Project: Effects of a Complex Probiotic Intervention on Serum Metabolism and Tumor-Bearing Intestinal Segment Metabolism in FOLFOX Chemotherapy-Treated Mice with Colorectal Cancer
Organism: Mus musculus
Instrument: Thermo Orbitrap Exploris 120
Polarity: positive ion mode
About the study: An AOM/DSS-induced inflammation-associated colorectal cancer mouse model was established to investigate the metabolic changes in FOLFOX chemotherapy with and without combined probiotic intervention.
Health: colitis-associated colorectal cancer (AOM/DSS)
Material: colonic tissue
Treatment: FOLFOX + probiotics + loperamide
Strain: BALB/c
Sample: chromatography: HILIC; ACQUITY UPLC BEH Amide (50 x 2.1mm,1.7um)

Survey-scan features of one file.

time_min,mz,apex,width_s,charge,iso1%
0.15,107.967,1.2e6,5,-,-
0.16,139.915,1.0e6,7,-,-
0.20,491.292,3.4e5,3,-,-
0.21,536.349,2.2e5,3,-,-
0.23,353.032,1.3e6,3,-,-
0.25,447.383,3.0e6,2,-,-
0.25,684.556,2.9e6,2,-,-
0.26,369.350,2.4e6,3,-,-
0.27,504.322,2.9e6,2,-,-
0.27,336.311,1.5e6,3,-,-
0.28,398.311,2.8e6,3,-,-
0.28,452.393,2.8e6,5,-,-
0.28,380.336,2.6e6,2,-,-
0.28,438.378,2.5e6,3,-,-
0.28,300.289,2.1e6,3,-,-
0.28,361.273,1.5e6,2,-,-
0.28,436.398,8.5e5,3,-,-
0.29,382.280,2.7e6,2,-,-
0.29,312.238,2.6e6,8,-,-
0.29,310.221,1.7e6,2,-,-
0.29,435.394,1.6e6,4,-,-
0.29,159.055,1.5e6,9,-,-
0.29,211.169,9.4e5,3,-,-
0.29,174.055,9.2e5,9,-,-
0.29,795.515,8.9e5,3,-,-
0.30,678.477,1.7e6,2,-,-
0.30,846.540,1.2e6,3,-,-
0.30,722.507,9.1e5,5,-,-
0.30,644.493,8.8e5,4,-,-
0.30,844.522,8.7e5,3,-,-
0.31,772.583,3.1e6,4,-,-
0.31,796.524,3.1e6,4,1,59
0.31,720.552,2.9e6,5,1,37
0.31,726.535,2.8e6,6,-,-
0.31,798.538,2.7e6,3,1,46
0.31,81.395,2.6e6,2,-,-
0.31,719.577,2.6e6,2,-,-
0.31,720.588,2.5e6,2,-,-
0.31,740.521,2.5e6,3,1,44
0.31,81.619,2.4e6,2,-,-
